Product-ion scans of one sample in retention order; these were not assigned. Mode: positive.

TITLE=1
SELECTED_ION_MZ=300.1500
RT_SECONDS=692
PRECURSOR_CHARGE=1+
n,m/z,intensity
1,283.124,100
2,282.247,38
3,241.219,12
4,240.197,11
5,255.284,10
6,265.275,8
7,244.274,8
8,215.218,7
9,264.167,6
10,211.231,5
11,200.127,5
12,242.213,4
13,237.218,4
14,217.997,4
15,170.991,3
16,238.099,3
17,226.182,3
18,254.119,3
19,222.212,3
END

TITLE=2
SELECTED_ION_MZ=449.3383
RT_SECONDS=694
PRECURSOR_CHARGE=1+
n,m/z,intensity
1,431.227,100
2,389.124,35
3,432.246,31
4,291.169,21
5,391.159,16
6,290.150,15
7,361.216,15
8,365.065,11
9,413.416,11
10,403.179,10
11,405.101,9
12,419.047,8
13,220.949,8
14,337.196,8
15,318.952,8
16,289.193,6
17,279.116,6
18,383.098,6
19,414.259,6
20,433.313,6
21,303.106,6
22,375.147,6
END

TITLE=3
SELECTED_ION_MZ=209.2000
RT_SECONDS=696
n,m/z,intensity
1,191.023,100
2,149.039,67
3,167.079,47
4,182.149,29
5,139.110,19
6,163.191,10
7,192.210,10
8,153.185,9
9,135.158,9
10,151.156,8
11,121.140,6
12,181.224,5
13,137.034,5
14,166.196,5
15,124.128,3
16,165.050,2
17,109.054,2
18,99.129,2
19,110.010,2
20,107.128,2
21,168.019,2
22,123.121,2
END

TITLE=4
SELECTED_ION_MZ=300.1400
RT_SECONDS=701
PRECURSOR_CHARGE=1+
n,m/z,intensity
1,283.104,100
2,282.180,42
3,254.152,12
4,240.233,12
5,265.152,8
6,255.212,8
7,256.311,6
8,215.121,6
9,212.247,6
10,214.041,5
11,281.148,5
12,211.153,5
13,168.123,5
14,241.108,5
15,258.227,5
16,235.796,4
17,226.080,4
18,259.075,4
19,245.128,4
20,150.127,4
21,242.202,3
22,139.089,3
END

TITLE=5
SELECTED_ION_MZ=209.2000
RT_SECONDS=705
n,m/z,intensity
1,191.033,100
2,149.019,55
3,167.040,34
4,182.195,28
5,139.085,18
6,152.180,11
7,163.174,10
8,192.076,7
9,151.084,6
10,181.044,6
11,100.100,4
12,153.156,4
13,121.051,4
14,173.096,3
15,177.189,3
16,83.072,3
17,112.988,3
18,166.159,2
19,123.044,2
20,109.071,2
21,137.097,2
22,169.048,2
END

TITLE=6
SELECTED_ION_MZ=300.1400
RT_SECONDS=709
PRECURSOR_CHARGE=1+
n,m/z,intensity
1,283.123,100
2,282.172,21
3,241.185,17
4,237.155,15
5,240.204,9
6,125.122,7
7,265.230,7
8,283.829,6
9,270.967,6
10,277.074,6
11,223.198,5
12,264.268,5
13,212.225,4
14,255.904,4
15,171.060,4
16,211.027,4
17,201.251,4
18,181.979,3
END

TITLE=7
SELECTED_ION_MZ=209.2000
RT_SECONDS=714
n,m/z,intensity
1,191.082,100
2,149.035,58
3,167.154,43
4,139.167,18
5,163.189,10
6,152.169,10
7,124.165,8
8,192.219,8
9,113.114,6
10,151.102,6
11,135.152,5
12,173.211,4
13,177.150,3
14,121.116,3
15,165.152,2
16,145.178,1
17,138.044,1
18,116.124,1
END

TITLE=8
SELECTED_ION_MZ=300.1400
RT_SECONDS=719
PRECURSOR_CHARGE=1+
n,m/z,intensity
1,283.163,100
2,282.333,44
3,240.174,11
4,242.251,8
5,241.059,7
6,265.143,7
7,215.070,5
8,155.048,5
9,212.156,5
10,225.188,4
11,283.788,4
12,211.055,4
13,258.025,4
14,270.018,4
15,218.183,3
16,272.196,3
17,133.950,3
18,189.067,3
19,237.212,3
20,171.206,3
21,234.959,3
END

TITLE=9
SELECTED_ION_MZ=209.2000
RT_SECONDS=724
n,m/z,intensity
1,191.095,100
2,149.072,46
3,167.039,33
4,153.129,12
5,163.134,8
6,151.169,7
7,135.133,6
8,124.097,5
9,181.147,4
10,121.112,3
11,137.165,3
12,109.064,2
13,147.144,2
14,138.161,2
15,99.100,2
16,177.181,2
17,122.988,1
18,192.936,1
19,97.104,1
20,145.171,1
END

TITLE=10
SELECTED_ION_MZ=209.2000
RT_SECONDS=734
n,m/z,intensity
1,191.066,100
2,149.016,58
3,167.109,40
4,139.080,18
5,163.141,10
6,152.180,8
7,153.072,7
8,180.922,7
9,192.110,7
10,166.076,5
11,113.090,4
12,176.994,4
13,172.937,3
14,111.119,2
15,125.079,2
16,98.981,2
17,137.134,2
18,109.068,1
19,121.160,1
20,110.116,1
END

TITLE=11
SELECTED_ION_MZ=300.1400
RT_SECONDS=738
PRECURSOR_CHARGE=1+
n,m/z,intensity
1,300.138,100
2,283.213,17
3,282.174,6
4,240.163,2
5,254.151,2
6,194.871,1
7,242.287,1
8,189.142,1
9,290.763,1
10,265.145,1
11,258.224,1
12,160.174,1
13,215.193,1
END

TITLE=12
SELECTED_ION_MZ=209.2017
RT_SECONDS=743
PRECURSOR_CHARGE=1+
n,m/z,intensity
1,191.109,100
2,149.039,38
3,167.056,36
4,139.163,22
5,151.169,14
6,192.206,8
7,153.160,7
8,163.183,7
9,135.180,7
10,173.219,6
11,189.948,5
12,113.110,4
13,121.117,3
14,149.964,2
15,117.014,2
16,111.132,2
17,125.130,2
18,127.165,1
19,133.166,1
20,140.154,1
END

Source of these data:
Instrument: LTQ Velos ETD
Sample: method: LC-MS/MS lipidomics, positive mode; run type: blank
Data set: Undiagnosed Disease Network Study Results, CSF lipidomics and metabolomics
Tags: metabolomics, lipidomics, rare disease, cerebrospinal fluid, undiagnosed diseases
